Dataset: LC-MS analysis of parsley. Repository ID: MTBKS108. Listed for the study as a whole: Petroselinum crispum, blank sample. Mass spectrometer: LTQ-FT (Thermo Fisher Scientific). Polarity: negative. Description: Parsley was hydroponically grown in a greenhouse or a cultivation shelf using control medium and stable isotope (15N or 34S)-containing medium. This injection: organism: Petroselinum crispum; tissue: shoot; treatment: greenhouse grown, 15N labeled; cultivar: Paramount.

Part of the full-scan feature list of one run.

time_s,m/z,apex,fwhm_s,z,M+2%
2439,525.219,4.9e4,22,-,-
2439,495.115,2.4e4,16,1,-
2439,605.245,1.7e4,20,1,-
2439,739.342,1.6e4,12,-,-
2442,565.178,6.6e4,24,1,-
2442,649.235,5.2e4,16,1,-
2442,341.124,5.0e4,9,1,-
2442,683.240,4.8e4,14,1,-
2442,607.188,4.6e4,15,1,-
2442,537.198,3.8e4,15,1,-
2442,521.167,2.6e4,14,1,-
2442,923.283,1.7e4,13,1,-
2442,495.209,1.6e4,22,-,-
2444,543.136,9.1e4,18,1,-
2444,499.146,4.7e4,18,1,-
2444,573.183,3.8e4,15,1,-
2444,519.172,3.3e4,24,-,-
2444,341.088,3.3e4,13,1,-
2444,405.177,2.4e4,15,-,-
2444,573.147,2.3e4,48,1,-
2444,685.256,1.6e4,15,-,-
2446,361.148,2.7e4,24,-,-
2446,801.209,2.2e4,13,1,-
2446,485.167,2.1e4,13,-,-
2446,565.157,1.7e4,18,-,-
2446,755.204,1.7e4,13,-,-
2446,563.198,1.6e4,18,-,-
2446,1047.428,1.6e4,15,1,27
2448,589.178,5.1e4,20,1,-
2448,849.304,2.2e4,24,1,-
2448,467.178,1.9e4,17,-,-
2448,679.282,1.9e4,22,1,-
2448,619.201,1.7e4,20,-,-
2448,633.204,1.6e4,20,-,-
2450,711.345,3.6e4,41,-,-
2450,511.167,3.1e4,17,1,16
2450,973.450,2.1e4,13,-,-
2450,865.335,1.8e4,13,1,-
2452,387.203,6.5e4,15,1,-
2452,461.167,4.5e4,15,1,-
2452,362.154,4.5e4,6,1,-
2452,1245.374,3.5e4,13,1,21
2452,859.418,3.3e4,13,1,-
2452,899.356,2.6e4,13,1,-
2452,1223.385,2.1e4,9,1,-
2452,897.434,1.8e4,13,1,-
2454,415.161,5.9e4,27,1,-
2454,489.104,3.6e4,15,1,-
2454,1169.358,2.7e4,11,1,24
2454,803.387,2.3e4,11,1,-
2454,777.320,2.1e4,13,1,-
2454,581.591,1.9e4,29,-,-
2454,581.581,1.7e4,20,-,-
2454,650.010,1.7e4,34,-,-
2457,823.360,5.3e4,16,1,-
2457,737.157,3.7e4,18,1,-
2457,1143.306,2.9e4,11,1,-
2457,475.128,2.9e4,29,1,-
2457,1195.301,2.0e4,14,1,30
2457,526.203,1.8e4,29,-,-
2459,801.355,6.8e4,11,1,-
2459,877.371,6.5e4,23,1,11
2459,707.313,3.7e4,16,1,-
2459,629.209,2.9e4,16,1,-
2459,487.092,2.6e4,20,1,-
2459,199.098,1.6e4,16,-,-
2461,827.297,7.9e4,14,1,-
2461,487.146,5.0e4,18,1,-
2461,1173.353,2.6e4,12,1,-
2464,413.146,8.3e4,16,1,-
2464,605.152,5.5e4,14,1,-
2464,679.340,5.3e4,14,1,-
2464,875.355,5.2e4,16,1,-
2464,759.308,3.4e4,19,1,-
2464,593.209,2.9e4,16,-,-
2464,767.204,2.4e4,12,1,-
2464,1225.348,2.3e4,9,1,-
2464,567.266,1.9e4,16,1,-
2464,523.277,1.7e4,14,-,-
2466,445.212,4.3e4,14,-,-
2466,779.335,1.8e4,16,1,-
2466,919.345,1.7e4,16,1,-
2468,471.245,6.0e4,14,1,-
2468,525.220,3.8e4,16,-,-
2468,561.183,2.8e4,16,1,-
2468,587.162,1.9e4,21,1,-
2468,627.251,1.8e4,21,1,-
2468,923.377,1.7e4,16,-,-
2471,629.245,8.0e4,14,1,-
2471,565.251,4.5e4,29,-,-
2471,365.182,4.4e4,14,1,-
2471,479.214,1.9e4,16,-,-
2473,503.178,3.6e4,16,1,-
2473,971.434,2.0e4,16,-,-
2475,411.093,6.0e4,7,-,-
2475,723.178,5.3e4,18,1,-
2475,519.115,3.4e4,16,1,-
2475,623.256,3.3e4,25,1,-
2475,973.449,2.5e4,12,1,-
2475,785.345,2.4e4,16,-,-
2475,767.168,1.8e4,22,1,-
2478,631.261,5.1e4,14,1,-
2478,385.114,4.0e4,20,1,-
2478,613.214,3.7e4,18,1,-
2478,641.303,3.7e4,18,-,-
2480,875.319,5.9e4,15,1,-
2480,497.224,3.5e4,18,1,-
2480,713.361,3.1e4,38,1,-
2480,773.251,2.3e4,13,1,-
2480,277.130,2.0e4,25,-,-
2482,519.245,2.1e4,29,1,-
2482,697.235,1.7e4,17,1,-
2484,715.246,4.6e4,15,1,-
2484,733.220,3.9e4,15,1,-
2484,623.199,3.1e4,20,1,-
2484,667.282,1.9e4,22,-,-
2484,783.329,1.7e4,29,1,-
2484,931.345,1.6e4,15,1,-
2486,853.331,8.6e4,13,1,8
2486,757.256,5.6e4,19,1,10
2486,679.282,2.6e4,19,1,-
2486,959.340,2.4e4,13,1,-
2486,481.193,2.1e4,19,-,-
2486,607.298,1.8e4,11,1,-
2488,339.086,9.1e4,20,1,-
2488,643.225,7.2e4,15,1,-
2488,841.204,5.0e4,15,1,-
2488,751.186,2.5e4,15,1,-
2488,829.279,2.5e4,15,1,-
2488,843.257,2.4e4,17,1,-
2488,695.219,1.9e4,17,1,-
2488,785.252,1.8e4,17,1,-
2488,627.251,1.8e4,15,-,-
2488,650.032,1.8e4,34,-,-
2488,657.240,1.6e4,20,1,-
2491,325.093,5.0e4,9,-,-
2491,737.287,3.1e4,13,1,-
2491,791.262,3.0e4,17,1,-
2491,387.166,2.4e4,24,-,-
2493,561.219,6.2e4,13,1,-
2493,487.146,4.6e4,17,1,-
2493,683.313,3.0e4,15,1,-
2493,755.254,2.4e4,15,1,-
2493,631.188,2.0e4,35,-,-
2493,581.188,2.0e4,15,1,-
2493,782.150,1.8e4,15,-,-
2493,347.171,1.6e4,19,-,-
2493,737.193,1.6e4,13,1,-
2495,833.345,7.7e4,13,1,-
2495,373.187,4.0e4,15,1,-
2495,1033.434,2.7e4,13,1,-
2495,417.177,2.7e4,22,1,-
2495,807.330,2.4e4,15,1,19
2495,763.340,2.2e4,24,1,-
2495,877.335,2.1e4,11,1,-
2495,761.267,2.0e4,15,1,-
2495,831.330,1.9e4,13,-,-
2495,903.314,1.8e4,15,1,-
2495,963.407,1.8e4,15,1,-
2495,817.421,1.6e4,11,-,-
2497,873.303,8.8e4,28,1,-
2497,741.261,6.2e4,16,1,-
2497,325.093,6.0e4,13,1,-
2497,847.324,3.2e4,18,1,-
2497,587.235,2.6e4,16,1,-
2497,751.340,1.7e4,11,1,-
2497,526.209,1.6e4,19,-,-
2500,923.377,7.0e4,11,1,27
2500,927.314,3.3e4,16,1,-
2500,335.171,3.2e4,13,-,-
2500,539.235,2.3e4,13,-,-
2500,801.296,2.2e4,11,1,20
2500,811.230,2.1e4,11,1,-
2500,526.216,1.7e4,22,-,-
2502,879.387,8.3e4,15,1,21
2502,607.261,3.1e4,13,1,-
2502,797.382,2.8e4,15,-,-
2502,723.308,2.3e4,17,1,-
2502,477.167,2.1e4,13,1,-
2504,511.146,8.6e4,15,1,-
2504,787.303,8.2e4,13,1,17
2504,413.185,8.1e4,15,1,-
2504,875.395,5.1e4,11,1,-
2504,375.166,4.5e4,21,-,-
2504,893.366,4.2e4,15,1,-
2504,263.093,3.8e4,15,1,-
2504,497.180,1.8e4,17,-,-
2504,525.196,1.8e4,13,-,-
2506,877.371,4.5e4,17,1,44
2506,855.351,2.6e4,15,1,-
2508,307.140,9.0e4,15,1,-
2508,979.366,4.3e4,13,1,-
2508,853.372,4.0e4,34,1,-
2508,951.334,2.9e4,13,1,-
2510,371.099,3.0e4,6,-,-
2510,639.251,2.5e4,15,1,-
2510,935.376,2.4e4,17,1,-
2510,923.414,2.4e4,10,1,-
2510,857.309,2.0e4,21,1,-
2510,526.223,1.9e4,10,-,-
